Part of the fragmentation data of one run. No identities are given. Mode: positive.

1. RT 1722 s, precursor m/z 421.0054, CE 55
	62.407	93
	68.601	82
	69.810	92
	71.136	94
	104.989	100

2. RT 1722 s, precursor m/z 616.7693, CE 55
	50.641	60
	52.384	70
	53.772	66
	65.204	73
	99.017	81
	144.732	80
	147.388	81
	209.623	100
	218.066	85
	333.580	87

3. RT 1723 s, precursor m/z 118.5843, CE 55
	53.843	91
	55.511	95
	64.328	91
	84.373	100

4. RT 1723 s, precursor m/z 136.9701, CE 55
	59.950	89
	72.885	73
	86.027	100
	91.106	98

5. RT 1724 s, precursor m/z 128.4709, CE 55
	52.249	100
	55.926	86

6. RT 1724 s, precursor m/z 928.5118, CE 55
	69.871	67
	70.502	75
	72.081	96
	97.773	74
	99.275	89
	105.149	88
	225.377	83
	359.289	87
	860.861	100

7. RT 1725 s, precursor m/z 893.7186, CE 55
	62.022	63
	90.949	81
	95.902	82
	174.884	80
	246.052	82
	307.273	76
	463.714	75
	616.430	85
	647.896	96
	661.783	82
	862.745	100

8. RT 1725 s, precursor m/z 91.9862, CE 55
	54.699	96
	80.392	100

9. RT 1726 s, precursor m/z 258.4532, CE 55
	58.897	75
	165.881	87
	179.798	91
	200.106	82
	209.262	100

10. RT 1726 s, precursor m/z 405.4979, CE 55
	98.079	92
	170.162	93
	209.140	100
	369.026	86

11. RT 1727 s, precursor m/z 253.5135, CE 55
	78.057	88
	87.869	79
	198.052	91
	205.137	100

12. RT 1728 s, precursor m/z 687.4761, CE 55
	161.036	100
	170.150	93
	185.011	94
	203.000	95
	439.967	90
	550.971	100

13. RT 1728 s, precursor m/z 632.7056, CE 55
	154.143	96
	162.892	94
	282.322	97
	318.111	100
	379.069	96
	449.698	99

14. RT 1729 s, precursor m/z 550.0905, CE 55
	69.940	91
	111.122	89
	267.292	91
	487.331	100

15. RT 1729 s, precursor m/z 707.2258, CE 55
	53.939	73
	75.876	76
	127.121	74
	225.998	100
	232.912	98
	242.860	80
	298.802	92
	675.640	94

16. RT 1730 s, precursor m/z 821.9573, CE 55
	82.816	81
	83.595	81
	104.261	82
	296.380	100
	349.069	82
	653.983	97

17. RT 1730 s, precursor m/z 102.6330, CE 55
	55.292	100
	60.113	99

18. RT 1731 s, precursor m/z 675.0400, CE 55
	51.921	66
	307.153	100
	322.995	89
	408.014	98

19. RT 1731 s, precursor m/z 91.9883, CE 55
	51.203	79
	57.099	87
	57.718	100
	61.195	89
	66.241	83

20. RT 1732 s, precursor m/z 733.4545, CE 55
	59.549	90
	61.763	67
	102.555	76
	103.519	78
	130.590	80
	150.704	77
	275.107	100
	303.361	89

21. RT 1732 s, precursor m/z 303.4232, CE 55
	57.485	76
	107.620	89
	116.290	96
	120.733	92
	261.728	100
	290.909	90

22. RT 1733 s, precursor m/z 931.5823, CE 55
	139.148	77
	169.150	76
	174.875	74
	489.550	91
	731.210	100

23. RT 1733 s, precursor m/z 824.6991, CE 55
	64.073	70
	104.065	81
	119.061	77
	263.835	91
	682.029	100
	749.892	92

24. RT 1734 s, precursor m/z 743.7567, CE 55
	91.986	81
	140.959	80
	245.119	83
	274.710	90
	426.045	88
	588.048	79
	712.956	100

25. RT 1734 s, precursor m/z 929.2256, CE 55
	67.913	88
	98.024	88
	257.036	96
	324.089	100

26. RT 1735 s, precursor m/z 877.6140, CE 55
	141.990	74
	262.725	77
	406.967	75
	583.817	100
	598.839	82
	603.976	81

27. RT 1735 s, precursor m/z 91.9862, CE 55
	64.541	87
	81.957	100
	87.235	99
	88.670	97

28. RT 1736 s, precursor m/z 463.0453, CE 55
	85.646	100
	100.772	81
	108.611	96
	178.794	91

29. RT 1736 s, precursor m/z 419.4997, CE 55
	65.991	75
	183.013	93
	192.921	100
	383.134	90

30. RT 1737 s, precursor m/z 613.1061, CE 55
	172.212	100
	203.190	80
	228.892	84
	408.325	91

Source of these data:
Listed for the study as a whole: Human (Intestinal bacteria), Mouse (Intestinal bacteria), Bacteroides (B.fragilis and B.thetaiotaomicron)
Mass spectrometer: Thermo Q-Exactive HF
Method: Fmoc-derivatization-LC-HRMS
Material: culture medium supernatant
Time: 24 h
Treatment: 13C-labelled inulin tracer
Project: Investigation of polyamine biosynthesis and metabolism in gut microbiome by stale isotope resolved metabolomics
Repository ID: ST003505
